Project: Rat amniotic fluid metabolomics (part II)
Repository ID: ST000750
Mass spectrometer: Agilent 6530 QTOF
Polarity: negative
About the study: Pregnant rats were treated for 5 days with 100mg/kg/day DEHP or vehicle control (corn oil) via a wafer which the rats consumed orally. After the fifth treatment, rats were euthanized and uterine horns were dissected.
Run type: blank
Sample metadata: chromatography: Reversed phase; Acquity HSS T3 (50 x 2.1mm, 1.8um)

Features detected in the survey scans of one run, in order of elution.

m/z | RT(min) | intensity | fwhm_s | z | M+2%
413.121 | 7.41 | 6.2e3 | 5 | 1 | -
429.088 | 7.41 | 2.1e3 | 5 | 1 | -
403.093 | 7.41 | 1.8e3 | 5 | 1 | 41
151.040 | 7.44 | 7.2e3 | 7 | 1 | -
219.023 | 7.44 | 1.5e3 | 4 | - | -
164.035 | 7.46 | 2.2e3 | 7 | - | -
165.033 | 7.46 | 5.7e3 | 8 | 1 | -
233.016 | 7.46 | 1.9e3 | 4 | - | -
229.017 | 7.51 | 6.0e3 | 8 | 1 | -
166.924 | 7.57 | 1.6e3 | 173 | - | -
132.868 | 7.60 | 1.9e3 | 284 | - | -
421.135 | 7.61 | 1.4e3 | 5 | - | -
181.021 | 7.62 | 1.6e3 | 5 | - | -
144.045 | 7.63 | 4.4e3 | 5 | - | -
248.969 | 7.64 | 1.8e3 | 6 | - | -
374.222 | 7.70 | 5.2e3 | 9 | 1 | 33
206.081 | 7.71 | 2.5e3 | 7 | - | -
209.050 | 7.72 | 2.1e3 | 8 | - | -
583.273 | 7.73 | 5.3e3 | 5 | 1 | 9
186.114 | 7.73 | 1.5e3 | 5 | - | -
140.986 | 7.74 | 4.5e3 | 187 | - | -
666.358 | 7.76 | 2.0e3 | 5 | 1 | -
242.943 | 7.79 | 5.3e3 | 185 | - | -
248.965 | 7.83 | 1.7e3 | 16 | - | -
383.192 | 7.85 | 2.0e3 | 5 | - | -
165.055 | 7.86 | 1.4e3 | 4 | - | -
201.024 | 7.86 | 1.9e3 | 8 | - | -
277.156 | 7.95 | 8.5e3 | 5 | 1 | -
345.150 | 7.95 | 3.5e3 | 6 | 1 | -
245.093 | 7.96 | 2.6e3 | 5 | - | -
167.035 | 7.97 | 2.0e3 | 8 | - | -
130.962 | 7.97 | 1.5e3 | 42 | - | -
283.028 | 7.98 | 2.9e3 | 12 | - | -
102.957 | 7.99 | 2.7e3 | 149 | - | -
248.961 | 8.02 | 1.8e3 | 33 | - | -
310.931 | 8.05 | 2.1e3 | 173 | - | -
255.134 | 8.08 | 2.2e3 | 5 | - | -
196.980 | 8.12 | 2.4e3 | 8 | - | -
194.983 | 8.13 | 7.0e3 | 15 | - | -
196.982 | 8.16 | 2.3e3 | 16 | - | -
249.037 | 8.16 | 1.8e3 | 20 | - | -
245.048 | 8.17 | 2.4e3 | 6 | 1 | -
93.035 | 8.17 | 1.6e3 | 10 | - | -
266.983 | 8.19 | 2.5e3 | 10 | - | -
273.000 | 8.21 | 2.0e3 | 12 | - | -
201.112 | 8.21 | 2.4e3 | 5 | - | -
202.108 | 8.22 | 2.6e3 | 10 | - | -
443.127 | 8.25 | 1.8e3 | 4 | 1 | -
173.082 | 8.27 | 8.8e3 | 5 | 1 | -
341.073 | 8.27 | 3.1e3 | 5 | - | -
195.061 | 8.27 | 1.5e3 | 7 | - | -
229.017 | 8.33 | 2.1e3 | 13 | - | -
350.151 | 8.33 | 1.5e3 | 5 | - | -
157.012 | 8.34 | 2.2e3 | 9 | - | -
178.976 | 8.34 | 1.8e3 | 129 | - | -
584.736 | 8.35 | 1.5e3 | 4 | 2 | -
558.764 | 8.36 | 4.6e3 | 4 | 2 | -
576.753 | 8.36 | 4.3e3 | 5 | 2 | -
171.066 | 8.38 | 1.6e3 | 9 | - | -
242.043 | 8.40 | 2.2e3 | 5 | - | -
310.031 | 8.40 | 1.4e3 | 6 | - | -
174.056 | 8.41 | 5.9e3 | 5 | - | -
130.067 | 8.41 | 2.3e3 | 4 | 1 | -
201.022 | 8.42 | 1.0e4 | 22 | 1 | -
175.055 | 8.43 | 2.6e3 | 3 | - | -
543.081 | 8.46 | 5.3e3 | 3 | 1 | -
471.078 | 8.46 | 3.2e3 | 3 | 1 | -
549.096 | 8.46 | 1.6e3 | 3 | - | -
405.092 | 8.47 | 4.8e3 | 10 | 1 | -
404.097 | 8.47 | 2.8e3 | 10 | - | -
781.243 | 8.48 | 7.7e3 | 9 | - | -
476.095 | 8.48 | 3.7e3 | 9 | - | -
776.232 | 8.49 | 4.6e3 | 6 | 1 | 17
895.314 | 8.50 | 2.5e3 | 5 | 1 | 34
143.086 | 8.50 | 2.4e3 | 5 | - | -
505.977 | 8.51 | 2.4e3 | 5 | 1 | 97
283.134 | 8.51 | 2.1e3 | 6 | 1 | -
710.752 | 8.51 | 1.7e3 | 5 | 2 | -
755.251 | 8.51 | 1.6e3 | 5 | 1 | -
729.235 | 8.51 | 1.5e3 | 5 | 1 | 31
775.229 | 8.51 | 1.1e4 | 7 | - | -
816.142 | 8.51 | 5.3e3 | 4 | 1 | 74
831.229 | 8.51 | 2.5e3 | 5 | 1 | -
435.166 | 8.51 | 2.4e3 | 8 | 1 | -
445.060 | 8.51 | 2.3e3 | 5 | 1 | 13
441.124 | 8.51 | 2.1e3 | 8 | 1 | -
239.144 | 8.52 | 6.0e3 | 6 | 1 | -
391.140 | 8.52 | 5.1e3 | 7 | 1 | -
894.313 | 8.52 | 3.3e3 | 5 | 2 | -
443.108 | 8.52 | 2.2e3 | 6 | 1 | -
347.306 | 8.52 | 1.8e3 | 4 | - | -
385.115 | 8.52 | 1.5e3 | 7 | - | -
710.252 | 8.53 | 2.1e3 | 4 | - | -
744.247 | 8.53 | 1.5e3 | 6 | - | -
415.128 | 8.55 | 2.5e3 | 9 | 1 | -
843.217 | 8.56 | 4.2e3 | 8 | 1 | 17
782.244 | 8.56 | 3.5e3 | 9 | - | -
771.217 | 8.56 | 2.6e3 | 9 | - | -
773.219 | 8.56 | 1.6e3 | 8 | - | -
543.080 | 8.56 | 4.8e3 | 5 | 1 | 12
465.066 | 8.56 | 2.4e3 | 10 | - | -
481.110 | 8.57 | 9.6e3 | 6 | 1 | -
549.095 | 8.57 | 1.9e3 | 6 | 1 | -
849.230 | 8.57 | 1.6e3 | 5 | 1 | -
611.068 | 8.57 | 1.6e3 | 5 | 1 | -
471.079 | 8.58 | 3.5e3 | 5 | 1 | 40
204.067 | 8.60 | 3.8e3 | 5 | 1 | -
295.058 | 8.60 | 1.5e3 | 6 | - | -
294.056 | 8.61 | 1.0e4 | 4 | 1 | 9
452.060 | 8.61 | 2.9e3 | 4 | - | -
335.090 | 8.61 | 2.8e3 | 4 | 1 | 34
137.024 | 8.64 | 3.1e3 | 16 | - | -
427.219 | 8.66 | 1.4e3 | 4 | - | -
143.071 | 8.66 | 1.5e3 | 12 | - | -
304.914 | 8.66 | 1.4e3 | 23 | - | -
185.082 | 8.67 | 1.7e3 | 5 | - | -
217.108 | 8.70 | 2.0e3 | 4 | - | -
236.093 | 8.72 | 4.7e3 | 5 | 1 | -
242.943 | 8.75 | 5.2e3 | 23 | - | -
449.216 | 8.76 | 2.5e3 | 5 | 1 | 37
283.264 | 8.77 | 1.6e3 | 209 | - | -
313.036 | 8.80 | 4.2e3 | 31 | - | -
303.007 | 8.80 | 1.5e3 | 33 | - | -
248.961 | 8.85 | 1.8e3 | 23 | - | -
223.007 | 8.86 | 2.3e3 | 28 | - | -
429.159 | 8.91 | 3.1e3 | 12 | 1 | -
405.109 | 8.92 | 6.6e3 | 5 | 1 | 36
477.108 | 8.92 | 5.4e3 | 5 | 1 | -
483.125 | 8.92 | 5.4e3 | 5 | 1 | -
717.289 | 8.92 | 5.1e3 | 3 | 1 | 13
473.096 | 8.92 | 3.4e3 | 5 | - | -
545.096 | 8.92 | 3.3e3 | 4 | 1 | -
785.275 | 8.92 | 1.9e3 | 3 | 1 | -
381.075 | 8.95 | 2.0e3 | 11 | 1 | -
240.978 | 9.01 | 1.1e4 | 29 | - | -
907.446 | 9.01 | 1.5e3 | 7 | 1 | -
982.990 | 9.06 | 2.5e3 | 21 | - | -
244.040 | 9.09 | 1.8e3 | 30 | - | -
371.107 | 9.10 | 5.5e3 | 4 | 1 | -
439.161 | 9.12 | 2.7e3 | 5 | - | -
673.803 | 9.14 | 1.5e3 | 5 | 2 | -
741.380 | 9.20 | 7.3e3 | 4 | 1 | 16
763.363 | 9.20 | 1.5e3 | 4 | - | -
785.808 | 9.21 | 1.7e3 | 5 | 2 | -
777.827 | 9.22 | 6.5e3 | 5 | 2 | -
788.818 | 9.22 | 1.8e3 | 4 | 2 | -
248.963 | 9.22 | 1.6e3 | 9 | - | -
495.224 | 9.26 | 1.9e3 | 5 | 1 | -
197.081 | 9.33 | 8.6e3 | 5 | 1 | -
710.391 | 9.33 | 3.8e3 | 4 | 2 | -
295.028 | 9.38 | 7.2e3 | 9 | 1 | -
345.135 | 9.40 | 2.0e3 | 6 | 1 | -
959.496 | 9.41 | 4.0e3 | 4 | 1 | 19
130.067 | 9.44 | 2.5e3 | 6 | - | -
174.056 | 9.46 | 1.6e3 | 6 | - | -
493.243 | 9.47 | 3.7e3 | 5 | 1 | 57
178.977 | 9.50 | 1.7e3 | 4 | - | -
731.317 | 9.52 | 6.0e3 | 5 | 2 | -
742.309 | 9.52 | 2.0e3 | 4 | 2 | -
130.962 | 9.52 | 1.6e3 | 67 | - | -
157.086 | 9.55 | 1.6e3 | 5 | - | -
189.113 | 9.57 | 1.5e3 | 5 | - | -
381.077 | 9.59 | 4.0e3 | 13 | 1 | -
155.071 | 9.62 | 2.8e3 | 12 | - | -
232.917 | 9.62 | 1.8e3 | 64 | - | -
918.449 | 9.64 | 1.8e3 | 6 | 1 | 16
243.033 | 9.66 | 7.9e3 | 23 | - | -
871.863 | 9.67 | 4.4e3 | 4 | 2 | -
379.161 | 9.68 | 3.2e3 | 5 | 1 | -
982.990 | 9.69 | 1.6e3 | 7 | 1 | -
310.931 | 9.74 | 2.1e3 | 111 | - | -
232.916 | 9.80 | 1.9e3 | 114 | - | -
214.025 | 9.86 | 2.7e3 | 28 | - | -
161.026 | 9.92 | 3.7e3 | 6 | - | -
211.098 | 9.92 | 1.5e3 | 5 | - | -
323.075 | 9.94 | 8.2e3 | 5 | 1 | -
339.040 | 9.94 | 3.5e3 | 5 | - | -
313.046 | 9.94 | 3.4e3 | 5 | - | -
277.070 | 9.94 | 3.3e3 | 5 | - | -
345.056 | 9.94 | 2.5e3 | 6 | - | -
407.027 | 9.94 | 1.7e3 | 5 | - | -
335.028 | 9.94 | 1.5e3 | 5 | - | -
487.306 | 9.98 | 7.4e3 | 5 | 1 | 33
215.026 | 9.98 | 1.7e3 | 20 | - | -
130.960 | 10.00 | 1.5e3 | 50 | - | -
189.112 | 10.01 | 2.6e3 | 5 | - | -
178.976 | 10.03 | 2.0e3 | 81 | - | -
641.776 | 10.05 | 1.8e3 | 6 | 2 | -
615.307 | 10.06 | 9.5e3 | 5 | 2 | -
641.279 | 10.06 | 2.6e3 | 5 | 2 | -
157.011 | 10.06 | 1.7e3 | 32 | - | -
652.280 | 10.06 | 1.5e3 | 5 | 2 | -
633.295 | 10.07 | 8.2e3 | 5 | 2 | -
256.955 | 10.07 | 1.7e3 | 9 | - | -
638.310 | 10.07 | 2.1e3 | 5 | 2 | -
230.955 | 10.07 | 1.8e3 | 8 | - | -
624.806 | 10.07 | 1.5e3 | 6 | - | -
537.268 | 10.11 | 4.6e3 | 4 | 1 | 37
145.087 | 10.12 | 3.4e3 | 7 | - | -
215.029 | 10.14 | 1.6e3 | 6 | - | -
181.086 | 10.16 | 1.4e3 | 4 | - | -
902.453 | 10.22 | 6.5e3 | 6 | 1 | 15
938.430 | 10.22 | 1.5e3 | 7 | 1 | -
257.011 | 10.23 | 1.6e3 | 23 | - | -
215.033 | 10.23 | 1.5e3 | 16 | - | -
962.436 | 10.28 | 7.6e3 | 5 | 1 | 18
978.402 | 10.29 | 1.7e3 | 4 | 1 | -
134.866 | 10.35 | 2.2e3 | 324 | - | -
261.133 | 10.40 | 2.5e3 | 5 | 1 | -
231.032 | 10.40 | 1.7e3 | 26 | - | -
269.150 | 10.41 | 5.1e3 | 6 | - | -
256.059 | 10.41 | 2.1e3 | 5 | - | -
324.046 | 10.41 | 1.4e3 | 7 | - | -
188.072 | 10.42 | 2.9e3 | 5 | 1 | -
425.145 | 10.42 | 2.5e3 | 5 | 1 | -
318.030 | 10.42 | 1.6e3 | 6 | - | -
519.151 | 10.47 | 1.7e3 | 5 | 1 | -
338.091 | 10.52 | 1.9e3 | 5 | 1 | -
310.932 | 10.53 | 2.0e3 | 9 | - | -
205.051 | 10.63 | 2.1e3 | 5 | - | -
317.115 | 10.67 | 3.6e3 | 5 | 1 | -
581.294 | 10.69 | 3.8e3 | 4 | 1 | 39
774.821 | 10.70 | 4.8e3 | 5 | 2 | -
248.961 | 10.72 | 1.9e3 | 128 | - | -
363.179 | 10.73 | 1.5e3 | 5 | - | -
397.151 | 10.74 | 3.6e3 | 13 | 1 | -
159.102 | 10.74 | 1.6e3 | 8 | - | -
209.079 | 10.76 | 4.7e3 | 5 | 1 | -
440.041 | 10.77 | 3.5e3 | 8 | 1 | 23
781.356 | 10.77 | 1.6e3 | 5 | 2 | -
175.020 | 10.79 | 2.9e3 | 19 | - | -
904.391 | 10.82 | 3.9e3 | 4 | 1 | 23
411.130 | 10.82 | 3.8e3 | 24 | - | -
255.232 | 10.85 | 1.4e3 | 64 | - | -
259.027 | 10.88 | 3.7e3 | 20 | - | -
355.113 | 10.92 | 3.7e3 | 6 | 1 | -
552.247 | 10.93 | 2.4e3 | 4 | 1 | -
485.167 | 11.00 | 6.4e3 | 5 | 1 | 8
982.990 | 11.04 | 2.8e3 | 6 | - | -
130.960 | 11.04 | 1.5e3 | 29 | - | -
203.128 | 11.05 | 1.9e3 | 6 | - | -
599.251 | 11.05 | 1.4e3 | 6 | 1 | -
183.066 | 11.07 | 2.3e3 | 6 | - | -
273.124 | 11.08 | 1.7e3 | 4 | - | -
393.155 | 11.08 | 1.5e3 | 6 | 1 | -
317.114 | 11.09 | 4.9e3 | 5 | 1 | -
171.103 | 11.09 | 3.9e3 | 6 | 1 | -
194.046 | 11.09 | 2.5e3 | 6 | - | -
171.102 | 11.10 | 4.0e3 | 8 | - | -
198.113 | 11.14 | 1.7e3 | 6 | - | -
389.092 | 11.15 | 1.8e3 | 18 | - | -
625.318 | 11.21 | 2.3e3 | 5 | 1 | 40
625.323 | 11.22 | 2.3e3 | 6 | - | -
248.960 | 11.31 | 2.0e3 | 38 | - | -
317.114 | 11.32 | 1.8e3 | 5 | - | -
383.154 | 11.34 | 3.4e3 | 13 | 1 | -
484.125 | 11.38 | 1.9e3 | 6 | - | -
140.986 | 11.43 | 4.4e3 | 679 | - | -
265.069 | 11.47 | 2.2e3 | 4 | - | -
197.081 | 11.48 | 2.5e3 | 6 | - | -
130.958 | 11.48 | 1.8e3 | 32 | - | -
255.041 | 11.48 | 1.6e3 | 6 | - | -
600.390 | 11.54 | 3.8e3 | 6 | 1 | 36
386.172 | 11.57 | 3.1e3 | 23 | - | -
453.156 | 11.57 | 1.7e3 | 23 | - | -
213.081 | 11.57 | 1.5e3 | 5 | - | -
331.130 | 11.59 | 3.0e3 | 7 | - | -
199.096 | 11.60 | 1.7e3 | 9 | - | -
130.955 | 11.62 | 1.5e3 | 15 | - | -
803.392 | 11.62 | 1.9e3 | 4 | 1 | -
803.398 | 11.63 | 1.8e3 | 4 | 1 | -
307.029 | 11.65 | 1.7e3 | 16 | - | -
227.088 | 11.72 | 5.1e3 | 5 | 1 | -
178.975 | 11.72 | 1.8e3 | 81 | - | -
217.060 | 11.72 | 1.6e3 | 5 | - | -
345.155 | 11.73 | 4.5e3 | 6 | 1 | -
405.176 | 11.76 | 5.7e3 | 5 | 1 | -
243.124 | 11.77 | 2.3e3 | 5 | - | -
382.067 | 11.78 | 2.9e3 | 4 | 1 | -
130.956 | 11.78 | 2.0e3 | 19 | - | -
245.138 | 11.81 | 1.5e3 | 5 | - | -
209.080 | 11.82 | 2.0e3 | 5 | - | -
227.038 | 11.85 | 4.5e3 | 25 | 1 | -
178.975 | 11.85 | 2.0e3 | 32 | - | -
526.265 | 11.86 | 1.0e4 | 4 | 2 | -
255.111 | 11.86 | 2.8e3 | 4 | - | -
544.254 | 11.86 | 1.6e3 | 5 | 2 | -
359.124 | 11.88 | 2.1e3 | 4 | - | -
367.107 | 11.89 | 1.5e3 | 31 | 1 | -
439.161 | 11.91 | 2.9e3 | 6 | 1 | -
347.152 | 11.93 | 4.1e3 | 5 | 1 | -
962.468 | 11.98 | 2.4e3 | 5 | 2 | -
190.928 | 12.03 | 1.5e3 | 182 | - | -
707.763 | 12.06 | 3.4e3 | 5 | 2 | -
617.737 | 12.07 | 1.6e3 | 6 | 2 | -
225.073 | 12.08 | 2.0e3 | 13 | - | -
130.954 | 12.15 | 1.7e3 | 18 | - | -
199.097 | 12.16 | 3.0e3 | 5 | - | -
413.163 | 12.16 | 2.4e3 | 17 | 1 | -
255.114 | 12.17 | 4.4e3 | 8 | 1 | -
387.184 | 12.17 | 1.6e3 | 14 | 1 | -
331.129 | 12.18 | 5.6e3 | 6 | - | -
332.129 | 12.18 | 1.4e3 | 6 | - | -
398.064 | 12.18 | 2.2e3 | 4 | - | -
207.931 | 12.21 | 1.7e3 | 74 | - | -
378.917 | 12.23 | 1.5e3 | 134 | - | -
421.060 | 12.23 | 3.6e3 | 20 | - | -
356.117 | 12.23 | 2.1e3 | 13 | - | -
223.060 | 12.24 | 2.0e3 | 4 | - | -
357.111 | 12.24 | 1.6e3 | 6 | 1 | -
190.928 | 12.25 | 2.0e3 | 69 | - | -
517.204 | 12.26 | 2.0e3 | 5 | 1 | -
171.102 | 12.27 | 2.3e3 | 5 | - | -
223.063 | 12.28 | 1.8e3 | 12 | - | -
214.144 | 12.28 | 1.7e3 | 4 | - | -
583.257 | 12.29 | 8.0e3 | 7 | 1 | -
349.201 | 12.31 | 1.9e3 | 5 | 1 | -
130.957 | 12.34 | 1.7e3 | 3 | - | -
360.103 | 12.36 | 8.7e3 | 5 | 1 | 7
418.061 | 12.36 | 1.6e3 | 5 | - | -
428.091 | 12.37 | 2.5e3 | 5 | 1 | -
166.924 | 12.37 | 1.8e3 | 207 | - | -
201.113 | 12.46 | 1.6e3 | 5 | - | -
352.086 | 12.47 | 6.8e3 | 34 | 1 | -
239.092 | 12.50 | 3.1e3 | 5 | - | -
221.952 | 12.53 | 2.6e3 | 4 | - | -
245.081 | 12.56 | 2.1e3 | 8 | - | -
452.192 | 12.61 | 1.6e3 | 4 | - | -
231.052 | 12.63 | 2.7e3 | 23 | - | -
220.942 | 12.63 | 1.8e3 | 29 | - | -
249.111 | 12.64 | 1.4e3 | 5 | - | -
297.041 | 12.69 | 1.5e3 | 18 | - | -
130.953 | 12.72 | 2.0e3 | 26 | - | -
962.447 | 12.73 | 4.4e3 | 4 | 1 | 19
256.956 | 12.74 | 1.4e3 | 8 | - | -
180.973 | 12.77 | 3.4e3 | 429 | - | -
130.950 | 12.77 | 2.4e3 | 6 | - | -
230.956 | 12.77 | 2.0e3 | 12 | - | -
265.851 | 12.77 | 1.5e3 | 63 | - | -
248.961 | 12.79 | 1.8e3 | 19 | - | -
173.118 | 12.80 | 3.5e3 | 6 | 1 | -
283.118 | 12.82 | 2.2e3 | 5 | - | -
397.178 | 12.86 | 4.1e3 | 5 | 1 | 36
407.209 | 12.87 | 2.3e3 | 7 | 1 | -
727.845 | 12.88 | 4.0e3 | 4 | 2 | -
407.207 | 12.88 | 3.0e3 | 5 | 1 | -
728.343 | 12.88 | 2.3e3 | 4 | 2 | -
441.115 | 12.88 | 1.8e3 | 15 | 1 | -
178.975 | 12.90 | 1.8e3 | 73 | - | -
130.953 | 12.92 | 1.9e3 | 6 | - | -
451.142 | 12.93 | 4.6e3 | 13 | - | -
385.157 | 12.93 | 3.4e3 | 13 | 1 | -
269.104 | 12.93 | 1.9e3 | 10 | - | -
183.103 | 12.96 | 2.1e3 | 6 | - | -
453.174 | 12.97 | 2.0e3 | 5 | 1 | -
201.113 | 12.98 | 6.3e3 | 5 | - | -
283.118 | 13.01 | 5.0e3 | 5 | - | -
445.205 | 13.02 | 2.7e3 | 6 | 1 | -
325.067 | 13.03 | 2.5e3 | 7 | 1 | -
387.038 | 13.03 | 1.5e3 | 6 | - | -
319.051 | 13.04 | 3.5e3 | 7 | - | -
351.080 | 13.04 | 1.9e3 | 5 | - | -
508.278 | 13.05 | 6.8e3 | 5 | 1 | -
289.106 | 13.05 | 5.8e3 | 5 | 1 | -
471.202 | 13.05 | 2.3e3 | 4 | - | -
209.095 | 13.05 | 1.6e3 | 12 | - | -
177.128 | 13.06 | 9.0e3 | 5 | 1 | -
357.094 | 13.06 | 1.7e3 | 7 | - | -
317.107 | 13.06 | 1.5e3 | 5 | - | -
224.062 | 13.08 | 2.6e3 | 24 | - | -
589.302 | 13.08 | 1.7e3 | 4 | 1 | -
227.091 | 13.09 | 1.8e3 | 6 | - | -
200.129 | 13.10 | 6.4e3 | 5 | - | -
530.164 | 13.14 | 3.0e3 | 4 | 1 | -
409.223 | 13.14 | 1.5e3 | 6 | 1 | -
213.113 | 13.15 | 6.8e3 | 5 | 1 | -
189.092 | 13.15 | 1.5e3 | 5 | - | -
310.933 | 13.18 | 1.8e3 | 4 | - | -
256.945 | 13.24 | 2.1e3 | 5 | - | -
188.951 | 13.26 | 6.2e3 | 7 | 1 | 69
144.960 | 13.26 | 1.8e3 | 7 | - | -
207.931 | 13.28 | 1.7e3 | 36 | - | -
130.950 | 13.31 | 2.6e3 | 26 | - | -
666.804 | 13.31 | 2.2e3 | 4 | 2 | -
223.097 | 13.34 | 3.7e3 | 8 | - | -
248.960 | 13.34 | 1.8e3 | 7 | - | -
437.055 | 13.35 | 7.1e3 | 17 | 1 | -
283.264 | 13.37 | 1.6e3 | 146 | - | -
232.916 | 13.38 | 2.1e3 | 162 | - | -
385.169 | 13.41 | 2.8e3 | 16 | - | -
593.333 | 13.41 | 1.7e3 | 5 | 1 | -
367.130 | 13.43 | 3.0e3 | 5 | - | -
313.119 | 13.44 | 1.5e3 | 10 | - | -
244.908 | 13.45 | 2.0e3 | 6 | - | -
234.077 | 13.45 | 1.5e3 | 5 | - | -
213.113 | 13.48 | 3.5e3 | 6 | 1 | -
413.201 | 13.48 | 2.2e3 | 15 | - | -
190.928 | 13.48 | 1.8e3 | 140 | - | -
954.991 | 13.55 | 1.9e3 | 5 | 2 | -
944.000 | 13.56 | 9.0e3 | 5 | 2 | -
